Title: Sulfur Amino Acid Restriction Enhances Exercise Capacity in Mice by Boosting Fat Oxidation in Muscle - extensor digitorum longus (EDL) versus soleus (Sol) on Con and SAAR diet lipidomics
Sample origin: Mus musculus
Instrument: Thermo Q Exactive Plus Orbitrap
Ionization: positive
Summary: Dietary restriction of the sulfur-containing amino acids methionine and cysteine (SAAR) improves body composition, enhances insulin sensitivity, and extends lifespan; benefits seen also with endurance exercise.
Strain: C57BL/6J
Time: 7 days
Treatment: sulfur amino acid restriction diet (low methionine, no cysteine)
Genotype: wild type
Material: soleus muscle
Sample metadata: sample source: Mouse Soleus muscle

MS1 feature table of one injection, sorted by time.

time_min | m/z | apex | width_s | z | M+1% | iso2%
6.39 | 784.432 | 1.6e5 | 40 | - | - | -
6.39 | 575.362 | 1.5e5 | 64 | - | - | -
6.39 | 595.352 | 1.4e5 | 29 | - | - | -
6.39 | 505.320 | 1.4e5 | 76 | - | - | -
6.39 | 512.321 | 1.4e5 | 45 | - | - | -
6.39 | 875.789 | 1.2e5 | 10 | - | - | -
6.39 | 414.248 | 1.2e5 | 13 | - | - | -
6.39 | 342.227 | 1.2e5 | 10 | - | - | -
6.42 | 562.358 | 5.3e5 | 89 | 1 | 31 | -
6.42 | 490.337 | 4.4e5 | 92 | 1 | 26 | -
6.42 | 512.306 | 4.1e5 | 22 | - | - | -
6.42 | 624.395 | 4.1e5 | 37 | 1 | 32 | -
6.42 | 634.379 | 3.3e5 | 72 | - | - | -
6.42 | 690.405 | 2.2e5 | 77 | - | - | -
6.42 | 518.369 | 2.2e5 | 72 | - | - | -
6.42 | 542.317 | 2.1e5 | 30 | - | - | -
6.42 | 734.432 | 2.1e5 | 76 | - | - | -
6.42 | 430.243 | 2.1e5 | 43 | - | - | -
6.42 | 489.325 | 1.9e5 | 52 | - | - | -
6.42 | 429.248 | 1.9e5 | 9 | - | - | -
6.42 | 426.284 | 1.9e5 | 53 | - | - | -
6.42 | 638.411 | 1.8e5 | 53 | - | - | -
6.42 | 623.383 | 1.8e5 | 60 | - | - | -
6.42 | 616.369 | 1.7e5 | 72 | - | - | -
6.42 | 441.248 | 1.4e5 | 59 | - | - | -
6.42 | 872.769 | 1.3e5 | 21 | - | - | -
6.42 | 470.274 | 1.2e5 | 42 | - | - | -
6.42 | 384.310 | 1.2e5 | 9 | - | - | -
6.44 | 576.374 | 6.9e5 | 69 | - | - | -
6.44 | 502.337 | 6.7e5 | 83 | 1 | 31 | -
6.44 | 590.353 | 6.0e5 | 59 | 1 | 27 | -
6.44 | 520.312 | 5.2e5 | 86 | - | - | -
6.44 | 520.348 | 4.9e5 | 52 | - | - | -
6.44 | 656.348 | 4.7e5 | 36 | - | - | -
6.44 | 564.374 | 3.7e5 | 66 | - | - | -
6.44 | 738.354 | 3.4e5 | 26 | 1 | 32 | -
6.44 | 486.306 | 3.4e5 | 63 | - | - | -
6.44 | 692.421 | 2.5e5 | 73 | - | - | -
6.44 | 664.427 | 2.4e5 | 66 | - | - | -
6.44 | 470.311 | 2.3e5 | 82 | - | - | -
6.44 | 630.384 | 2.2e5 | 67 | - | - | -
6.44 | 440.300 | 2.1e5 | 83 | - | - | -
6.44 | 549.347 | 2.1e5 | 94 | - | - | -
6.44 | 530.317 | 2.0e5 | 7 | - | - | -
6.44 | 578.390 | 1.9e5 | 74 | - | - | -
6.44 | 412.305 | 1.8e5 | 96 | - | - | -
6.44 | 572.343 | 1.7e5 | 78 | - | - | -
6.44 | 538.358 | 1.7e5 | 12 | - | - | -
6.44 | 634.343 | 1.6e5 | 59 | - | - | -
6.44 | 358.222 | 1.5e5 | 13 | - | - | -
6.44 | 436.289 | 1.5e5 | 32 | - | - | -
6.44 | 721.361 | 1.5e5 | 14 | - | - | -
6.44 | 540.338 | 1.2e5 | 7 | - | - | -
6.47 | 414.285 | 4.0e5 | 43 | - | - | -
6.47 | 546.327 | 3.8e5 | 82 | - | - | -
6.47 | 662.411 | 2.9e5 | 74 | - | - | -
6.47 | 466.300 | 2.7e5 | 26 | - | - | -
6.47 | 724.448 | 2.7e5 | 49 | - | - | -
6.47 | 646.416 | 2.5e5 | 76 | - | - | -
6.47 | 524.343 | 2.0e5 | 19 | - | - | -
6.47 | 496.311 | 1.9e5 | 24 | - | - | -
6.47 | 406.279 | 1.9e5 | 79 | - | - | -
6.47 | 327.180 | 1.7e5 | 40 | - | - | -
6.49 | 438.269 | 4.4e5 | 24 | - | - | -
6.49 | 636.395 | 3.7e5 | 62 | - | - | -
6.49 | 364.232 | 3.5e5 | 26 | - | - | -
6.49 | 456.280 | 3.3e5 | 13 | - | - | -
6.49 | 434.311 | 2.9e5 | 33 | - | - | -
6.49 | 472.290 | 2.8e5 | 88 | - | - | -
6.49 | 572.379 | 2.6e5 | 89 | - | - | -
6.49 | 708.416 | 2.5e5 | 67 | - | - | -
6.49 | 528.353 | 2.5e5 | 77 | - | - | -
6.49 | 494.332 | 2.3e5 | 29 | - | - | -
6.49 | 662.374 | 2.1e5 | 70 | - | - | -
6.49 | 651.414 | 1.7e5 | 62 | - | - | -
6.49 | 867.419 | 1.6e5 | 12 | - | - | -
6.49 | 266.284 | 1.5e5 | 7 | - | - | -
6.49 | 726.390 | 1.5e5 | 46 | - | - | -
6.49 | 279.159 | 1.5e5 | 9 | - | - | -
6.49 | 542.332 | 1.4e5 | 16 | - | - | -
6.49 | 443.225 | 1.4e5 | 12 | - | - | -
6.49 | 738.463 | 1.3e5 | 26 | - | - | -
6.51 | 516.353 | 5.7e5 | 55 | 1 | 30 | -
6.51 | 446.311 | 5.4e5 | 62 | 1 | 22 | -
6.51 | 255.159 | 4.3e5 | 10 | - | - | -
6.51 | 514.337 | 4.3e5 | 49 | - | - | -
6.51 | 468.280 | 3.8e5 | 17 | - | - | -
6.51 | 738.427 | 3.0e5 | 67 | - | - | -
6.51 | 504.353 | 2.6e5 | 97 | - | - | -
6.51 | 602.390 | 2.2e5 | 82 | - | - | -
6.51 | 315.264 | 2.2e5 | 9 | - | - | -
6.51 | 548.379 | 2.1e5 | 85 | - | - | -
6.51 | 577.378 | 2.1e5 | 69 | - | - | -
6.51 | 508.347 | 1.8e5 | 45 | - | - | -
6.51 | 478.337 | 1.7e5 | 85 | - | - | -
6.51 | 644.400 | 1.6e5 | 64 | - | - | -
6.51 | 454.316 | 1.5e5 | 69 | - | - | -
6.51 | 600.374 | 1.4e5 | 59 | - | - | -
6.51 | 547.367 | 1.4e5 | 45 | - | - | -
6.51 | 613.319 | 1.2e5 | 36 | - | - | -
6.54 | 488.321 | 6.8e5 | 57 | - | - | -
6.54 | 862.463 | 4.0e5 | 17 | 1 | 38 | -
6.54 | 620.364 | 3.9e5 | 73 | - | - | -
6.54 | 588.374 | 3.4e5 | 85 | - | - | -
6.54 | 381.167 | 3.1e5 | 22 | - | - | -
6.54 | 618.384 | 3.0e5 | 73 | - | - | -
6.54 | 608.400 | 2.7e5 | 46 | - | - | -
6.54 | 530.369 | 2.7e5 | 87 | - | - | -
6.54 | 542.369 | 2.6e5 | 79 | - | - | -
6.54 | 573.288 | 2.4e5 | 65 | - | - | -
6.54 | 752.442 | 2.0e5 | 66 | - | - | -
6.54 | 660.395 | 2.0e5 | 76 | - | - | -
6.54 | 500.379 | 1.7e5 | 32 | - | - | -
6.54 | 720.453 | 1.7e5 | 76 | - | - | -
6.54 | 497.235 | 1.6e5 | 63 | - | - | -
6.54 | 936.500 | 1.6e5 | 9 | - | - | -
6.54 | 622.416 | 1.4e5 | 27 | - | - | -
6.54 | 410.289 | 1.3e5 | 23 | - | - | -
6.54 | 682.437 | 1.3e5 | 7 | - | - | -
6.54 | 661.303 | 1.3e5 | 27 | - | - | -
6.54 | 607.353 | 1.2e5 | 12 | - | - | -
6.56 | 460.326 | 5.6e5 | 52 | 1 | 28 | -
6.56 | 824.391 | 5.5e5 | 20 | 1 | 37 | -
6.56 | 574.358 | 5.1e5 | 89 | - | - | -
6.56 | 650.411 | 4.6e5 | 60 | - | - | -
6.56 | 590.390 | 3.9e5 | 67 | - | - | -
6.56 | 604.369 | 3.8e5 | 82 | - | - | -
6.56 | 680.421 | 3.3e5 | 60 | 1 | 37 | -
6.56 | 793.382 | 3.1e5 | 16 | - | - | -
6.56 | 420.295 | 3.1e5 | 29 | - | - | -
6.56 | 474.342 | 3.0e5 | 74 | - | - | -
6.56 | 846.468 | 2.4e5 | 27 | - | - | -
6.56 | 752.406 | 2.2e5 | 59 | - | - | -
6.56 | 710.396 | 2.2e5 | 63 | - | - | -
6.56 | 870.505 | 2.2e5 | 27 | - | - | -
6.56 | 694.437 | 1.7e5 | 55 | - | - | -
6.56 | 708.453 | 1.6e5 | 50 | - | - | -
6.56 | 328.211 | 1.6e5 | 14 | - | - | -
6.56 | 764.479 | 1.5e5 | 55 | - | - | -
6.56 | 826.479 | 1.2e5 | 20 | - | - | -
6.56 | 816.458 | 1.2e5 | 7 | - | - | -
6.56 | 396.310 | 1.1e5 | 7 | - | - | -
6.59 | 416.300 | 5.5e5 | 27 | 1 | 25 | -
6.59 | 534.363 | 4.0e5 | 65 | - | - | -
6.59 | 652.390 | 3.9e5 | 47 | - | - | -
6.59 | 392.264 | 3.2e5 | 29 | - | - | -
6.59 | 382.243 | 3.1e5 | 16 | - | - | -
6.59 | 634.416 | 2.9e5 | 59 | - | - | -
6.59 | 742.422 | 2.9e5 | 23 | - | - | -
6.59 | 464.321 | 2.7e5 | 25 | - | - | -
6.59 | 488.285 | 2.6e5 | 85 | - | - | -
6.59 | 629.314 | 2.2e5 | 49 | - | - | -
6.59 | 726.427 | 2.2e5 | 43 | - | - | -
6.59 | 754.458 | 2.0e5 | 47 | - | - | -
6.59 | 770.453 | 1.9e5 | 42 | - | - | -
6.59 | 433.262 | 1.7e5 | 17 | - | - | -
6.59 | 854.510 | 1.5e5 | 27 | - | - | -
6.59 | 556.348 | 1.5e5 | 72 | - | - | -
6.59 | 720.349 | 1.5e5 | 13 | - | - | -
6.59 | 782.453 | 1.4e5 | 48 | - | - | -
6.59 | 830.474 | 1.3e5 | 10 | - | - | -
6.59 | 920.505 | 1.2e5 | 10 | - | - | -
6.59 | 739.431 | 1.2e5 | 7 | - | - | -
6.61 | 442.316 | 5.8e5 | 43 | 1 | 29 | -
6.61 | 386.253 | 5.7e5 | 30 | - | - | -
6.61 | 796.469 | 3.9e5 | 25 | 1 | 43 | -
6.61 | 430.316 | 3.4e5 | 86 | - | - | -
6.61 | 444.332 | 3.2e5 | 83 | - | - | -
6.61 | 450.306 | 3.0e5 | 29 | - | - | -
6.61 | 558.421 | 2.3e5 | 33 | - | - | -
6.61 | 768.437 | 2.1e5 | 53 | - | - | -
6.61 | 777.387 | 1.9e5 | 30 | - | - | -
6.61 | 676.426 | 1.8e5 | 74 | - | - | -
6.61 | 494.260 | 1.6e5 | 19 | - | - | -
6.61 | 844.454 | 1.4e5 | 22 | - | - | -
6.63 | 394.243 | 5.0e5 | 13 | - | - | -
6.63 | 342.263 | 3.6e5 | 12 | - | - | -
6.63 | 650.374 | 3.1e5 | 66 | - | - | -
6.63 | 690.442 | 2.3e5 | 67 | - | - | -
6.63 | 399.141 | 2.2e5 | 7 | - | - | -
6.63 | 736.448 | 2.0e5 | 73 | - | - | -
6.63 | 910.428 | 1.9e5 | 16 | - | - | -
6.63 | 253.143 | 1.7e5 | 12 | - | - | -
6.63 | 718.437 | 1.7e5 | 74 | - | - | -
6.63 | 692.385 | 1.7e5 | 69 | - | - | -
6.63 | 798.448 | 1.3e5 | 26 | - | - | -
6.63 | 283.190 | 1.3e5 | 43 | - | - | -
6.66 | 664.390 | 5.1e5 | 69 | 1 | 29 | -
6.66 | 462.269 | 4.1e5 | 70 | - | - | -
6.66 | 719.346 | 4.1e5 | 22 | - | - | -
6.66 | 616.405 | 2.7e5 | 72 | - | - | -
6.66 | 422.274 | 2.3e5 | 26 | - | - | -
6.66 | 750.427 | 1.8e5 | 62 | - | - | -
6.66 | 810.448 | 1.8e5 | 56 | - | - | -
6.66 | 587.267 | 1.7e5 | 47 | - | - | -
6.66 | 412.188 | 1.4e5 | 9 | - | - | -
6.66 | 492.353 | 1.3e5 | 20 | - | - | -
6.66 | 390.212 | 1.3e5 | 9 | - | - | -
6.68 | 696.416 | 4.4e5 | 35 | 1 | 36 | -
6.68 | 772.432 | 3.6e5 | 35 | 1 | 38 | -
6.68 | 560.379 | 3.3e5 | 92 | - | - | -
6.68 | 325.237 | 2.9e5 | 14 | - | - | -
6.68 | 712.375 | 2.0e5 | 60 | - | - | -
6.68 | 676.390 | 1.9e5 | 62 | - | - | -
6.68 | 812.464 | 1.9e5 | 55 | - | - | -
6.68 | 442.280 | 1.9e5 | 100 | - | - | -
6.68 | 555.277 | 1.8e5 | 66 | - | - | -
6.68 | 648.432 | 1.8e5 | 73 | - | - | -
6.68 | 586.358 | 1.7e5 | 83 | - | - | -
6.68 | 448.326 | 1.6e5 | 49 | - | - | -
6.68 | 756.401 | 1.6e5 | 20 | - | - | -
6.68 | 480.316 | 1.4e5 | 17 | - | - | -
6.68 | 570.363 | 1.4e5 | 60 | - | - | -
6.68 | 344.243 | 1.3e5 | 12 | - | - | -
6.68 | 653.393 | 1.2e5 | 22 | - | - | -
6.71 | 334.186 | 5.5e5 | 10 | - | - | -
6.71 | 668.385 | 5.2e5 | 22 | - | - | -
6.71 | 698.396 | 5.1e5 | 43 | 1 | 40 | -
6.71 | 706.437 | 4.0e5 | 46 | 1 | 46 | -
6.71 | 645.309 | 3.8e5 | 25 | - | - | -
6.71 | 456.332 | 3.7e5 | 56 | - | - | -
6.71 | 532.312 | 3.7e5 | 87 | - | - | -
6.71 | 706.328 | 3.1e5 | 26 | 1 | 37 | -
6.71 | 694.401 | 3.1e5 | 62 | - | - | -
6.71 | 678.405 | 2.9e5 | 83 | - | - | -
6.71 | 311.221 | 2.7e5 | 66 | - | - | -
6.71 | 458.274 | 2.5e5 | 82 | - | - | -
6.71 | 309.170 | 2.4e5 | 27 | - | - | -
6.71 | 736.411 | 2.4e5 | 66 | - | - | -
6.71 | 456.295 | 2.4e5 | 88 | - | - | -
6.71 | 703.351 | 2.3e5 | 45 | - | - | -
6.71 | 710.432 | 2.2e5 | 50 | - | - | -
6.71 | 498.342 | 2.1e5 | 93 | - | - | -
6.71 | 704.421 | 2.1e5 | 69 | - | - | -
6.71 | 604.405 | 2.1e5 | 60 | - | - | -
6.71 | 618.348 | 1.7e5 | 69 | - | - | -
6.71 | 780.438 | 1.7e5 | 50 | - | - | -
6.71 | 674.410 | 1.6e5 | 73 | - | - | -
6.71 | 390.285 | 1.6e5 | 7 | - | - | -
6.71 | 579.357 | 1.5e5 | 65 | - | - | -
6.71 | 687.356 | 1.5e5 | 23 | - | - | -
6.71 | 838.480 | 1.4e5 | 40 | - | - | -
6.71 | 624.323 | 1.4e5 | 12 | - | - | -
6.71 | 297.185 | 1.3e5 | 7 | - | - | -
6.71 | 702.442 | 1.2e5 | 30 | - | - | -
6.71 | 628.405 | 1.2e5 | 35 | - | - | -
6.71 | 814.443 | 1.2e5 | 10 | - | - | -
6.73 | 722.432 | 6.7e5 | 30 | 1 | 42 | -
6.73 | 470.347 | 2.5e5 | 83 | - | - | -
6.73 | 468.332 | 2.3e5 | 59 | - | - | -
6.73 | 251.128 | 2.3e5 | 12 | - | - | -
6.73 | 254.211 | 2.1e5 | 7 | - | - | -
6.73 | 329.174 | 1.5e5 | 13 | - | - | -
6.73 | 592.405 | 1.4e5 | 77 | - | - | -
6.75 | 516.317 | 4.0e5 | 94 | - | - | -
6.75 | 616.463 | 3.5e5 | 23 | - | - | -
6.75 | 770.417 | 2.2e5 | 56 | - | - | -
6.75 | 706.401 | 2.2e5 | 70 | - | - | -
6.75 | 724.411 | 2.0e5 | 62 | - | - | -
6.75 | 274.274 | 2.0e5 | 17 | - | - | -
6.75 | 316.248 | 2.0e5 | 9 | - | - | -
6.75 | 740.407 | 2.0e5 | 49 | - | - | -
6.75 | 688.426 | 1.9e5 | 74 | - | - | -
6.75 | 620.327 | 1.6e5 | 66 | - | - | -
6.75 | 633.404 | 1.6e5 | 30 | - | - | -
6.75 | 766.422 | 1.5e5 | 45 | - | - | -
6.75 | 808.469 | 1.3e5 | 20 | - | - | -
6.78 | 418.222 | 5.8e5 | 26 | 1 | 21 | -
6.78 | 320.206 | 4.3e5 | 9 | - | - | -
6.78 | 412.342 | 4.1e5 | 13 | - | - | -
6.78 | 548.307 | 3.8e5 | 88 | - | - | -
6.78 | 696.380 | 3.0e5 | 73 | - | - | -
6.78 | 358.295 | 2.9e5 | 13 | - | - | -
6.78 | 369.227 | 2.7e5 | 47 | - | - | -
6.78 | 780.474 | 2.5e5 | 48 | - | - | -
6.78 | 386.326 | 2.2e5 | 12 | - | - | -
6.78 | 604.333 | 1.9e5 | 75 | - | - | -
6.78 | 376.269 | 1.7e5 | 7 | - | - | -
6.78 | 766.459 | 1.7e5 | 46 | - | - | -
6.78 | 669.388 | 1.6e5 | 13 | - | - | -
6.78 | 648.359 | 1.6e5 | 72 | - | - | -
6.78 | 367.172 | 1.5e5 | 17 | - | - | -
6.78 | 678.442 | 1.4e5 | 49 | - | - | -
6.78 | 822.485 | 1.4e5 | 40 | - | - | -
6.78 | 704.458 | 1.3e5 | 41 | - | - | -
6.80 | 362.217 | 6.9e5 | 13 | - | - | -
6.80 | 419.242 | 6.3e5 | 25 | 1 | 26 | -
6.80 | 578.353 | 4.9e5 | 78 | - | - | -
6.80 | 792.365 | 3.9e5 | 19 | 1 | 35 | -
6.80 | 620.400 | 3.2e5 | 59 | - | - | -
6.80 | 551.326 | 2.3e5 | 45 | - | - | -
6.80 | 453.369 | 2.2e5 | 7 | - | - | -
6.80 | 722.396 | 1.7e5 | 76 | - | - | -
6.80 | 658.416 | 1.1e5 | 36 | - | - | -
6.83 | 632.400 | 4.5e5 | 56 | - | - | -
6.83 | 323.221 | 4.5e5 | 12 | - | - | -
6.83 | 377.196 | 2.1e5 | 33 | - | - | -
6.83 | 410.290 | 1.7e5 | 7 | - | - | -
6.83 | 598.344 | 1.5e5 | 14 | - | - | -
6.83 | 792.438 | 1.2e5 | 12 | - | - | -
6.85 | 622.379 | 6.2e5 | 62 | - | - | -
6.85 | 558.364 | 4.3e5 | 63 | - | - | -
6.85 | 333.167 | 3.8e5 | 10 | - | - | -
6.85 | 680.385 | 3.7e5 | 74 | - | - | -
6.85 | 484.327 | 3.4e5 | 82 | - | - | -
6.85 | 386.289 | 2.5e5 | 75 | - | - | -
6.85 | 649.399 | 2.4e5 | 48 | - | - | -
6.85 | 828.459 | 2.1e5 | 39 | - | - | -
6.85 | 778.458 | 2.0e5 | 79 | - | - | -
6.85 | 512.358 | 1.9e5 | 73 | - | - | -
6.85 | 255.123 | 1.9e5 | 6 | - | - | -
6.85 | 630.421 | 1.7e5 | 64 | - | - | -
6.85 | 614.390 | 1.6e5 | 72 | - | - | -
6.85 | 762.463 | 1.6e5 | 69 | - | - | -
6.85 | 285.290 | 1.5e5 | 10 | - | - | -
6.85 | 768.401 | 1.5e5 | 25 | - | - | -
6.85 | 290.296 | 1.4e5 | 14 | - | - | -
6.85 | 850.480 | 1.3e5 | 6 | - | - | -
6.85 | 349.200 | 1.3e5 | 20 | - | - | -
6.85 | 886.500 | 1.2e5 | 27 | - | - | -
6.85 | 738.391 | 1.1e5 | 10 | - | - | -
6.87 | 472.327 | 4.9e5 | 83 | 1 | 26 | -
6.87 | 546.364 | 4.6e5 | 62 | - | - | -
6.87 | 622.343 | 3.6e5 | 79 | - | - | -
6.87 | 592.333 | 3.3e5 | 67 | - | - | -
6.87 | 678.369 | 3.1e5 | 43 | - | - | -
6.87 | 500.358 | 2.9e5 | 93 | - | - | -
6.87 | 272.128 | 2.7e5 | 7 | - | - | -
6.87 | 682.365 | 2.2e5 | 47 | - | - | -
6.87 | 764.443 | 2.0e5 | 57 | - | - | -
6.87 | 826.443 | 1.6e5 | 36 | - | - | -
6.87 | 368.243 | 1.6e5 | 9 | - | - | -
6.87 | 361.201 | 1.5e5 | 6 | - | - | -
6.87 | 902.496 | 1.5e5 | 19 | - | - | -
6.87 | 425.253 | 1.4e5 | 59 | - | - | -
6.87 | 637.399 | 1.4e5 | 32 | - | - | -
6.87 | 452.337 | 1.1e5 | 21 | - | - | -
6.90 | 594.348 | 5.5e5 | 59 | 1 | 28 | -
6.90 | 606.385 | 5.2e5 | 69 | 1 | 33 | -
6.90 | 267.195 | 4.2e5 | 72 | - | - | -
6.90 | 335.221 | 3.3e5 | 69 | - | - | -
6.90 | 351.216 | 2.2e5 | 76 | - | - | -
6.90 | 481.241 | 1.4e5 | 25 | - | - | -
6.92 | 674.505 | 4.4e5 | 19 | 1 | 40 | -
6.92 | 606.348 | 4.3e5 | 80 | - | - | -
6.92 | 265.216 | 4.2e5 | 33 | - | - | -
6.92 | 486.342 | 3.6e5 | 99 | - | - | -
6.92 | 666.370 | 2.9e5 | 57 | - | - | -
6.92 | 269.175 | 2.5e5 | 20 | - | - | -
6.92 | 311.200 | 2.2e5 | 10 | - | - | -
6.92 | 514.374 | 2.1e5 | 100 | - | - | -
6.92 | 694.364 | 2.1e5 | 57 | - | - | -
6.92 | 494.311 | 1.8e5 | 12 | - | - | -
6.92 | 748.447 | 1.8e5 | 45 | - | - | -
6.92 | 307.190 | 1.7e5 | 26 | - | - | -
6.92 | 289.180 | 1.5e5 | 46 | - | - | -
6.92 | 526.374 | 1.5e5 | 67 | - | - | -
6.92 | 600.411 | 1.4e5 | 67 | - | - | -
6.92 | 852.495 | 1.4e5 | 40 | - | - | -
6.92 | 512.301 | 1.3e5 | 12 | - | - | -
6.92 | 674.447 | 1.3e5 | 69 | - | - | -
6.92 | 559.368 | 1.3e5 | 25 | - | - | -
6.92 | 598.395 | 1.2e5 | 27 | - | - | -
6.92 | 776.443 | 1.2e5 | 32 | - | - | -
6.95 | 279.195 | 2.3e5 | 62 | - | - | -
6.95 | 574.395 | 2.3e5 | 89 | - | - | -
6.95 | 550.287 | 1.5e5 | 13 | - | - | -
6.95 | 378.248 | 1.3e5 | 9 | - | - | -
6.95 | 734.394 | 1.2e5 | 9 | - | - | -
6.97 | 404.264 | 6.3e5 | 70 | - | - | -
6.97 | 436.254 | 6.1e5 | 19 | - | - | -
6.97 | 290.269 | 3.1e5 | 16 | - | - | -
6.97 | 754.422 | 3.0e5 | 59 | - | - | -
6.97 | 283.226 | 1.8e5 | 64 | - | - | -
6.97 | 586.395 | 1.6e5 | 83 | - | - | -
6.97 | 618.421 | 1.5e5 | 84 | - | - | -
6.97 | 836.500 | 1.4e5 | 42 | - | - | -
6.97 | 612.359 | 1.3e5 | 7 | - | - | -
6.97 | 459.488 | 1.2e5 | 6 | - | - | -
6.97 | 381.263 | 1.2e5 | 23 | - | - | -
6.97 | 664.354 | 1.2e5 | 14 | - | - | -
6.97 | 255.159 | 1.2e5 | 9 | - | - | -
6.97 | 252.230 | 1.1e5 | 9 | - | - | -
6.97 | 632.437 | 9.6e4 | 10 | - | - | -
6.99 | 478.280 | 4.8e5 | 17 | 1 | 29 | -
6.99 | 571.272 | 2.6e5 | 52 | - | - | -
6.99 | 351.253 | 1.6e5 | 56 | - | - | -
6.99 | 482.384 | 1.4e5 | 18 | - | - | -
6.99 | 419.283 | 1.4e5 | 9 | - | - | -
6.99 | 660.432 | 1.3e5 | 64 | - | - | -
6.99 | 420.238 | 1.2e5 | 6 | - | - | -
6.99 | 517.357 | 1.1e5 | 10 | - | - | -
6.99 | 759.377 | 1.0e5 | 16 | - | - | -
7.02 | 556.384 | 2.0e5 | 77 | - | - | -
7.02 | 367.248 | 1.6e5 | 47 | - | - | -
7.02 | 468.368 | 1.5e5 | 77 | - | - | -
7.02 | 315.123 | 1.2e5 | 6 | - | - | -
7.02 | 746.469 | 1.2e5 | 26 | - | - | -
7.04 | 320.207 | 4.7e5 | 10 | - | - | -
7.04 | 316.284 | 4.1e5 | 11 | - | - | -
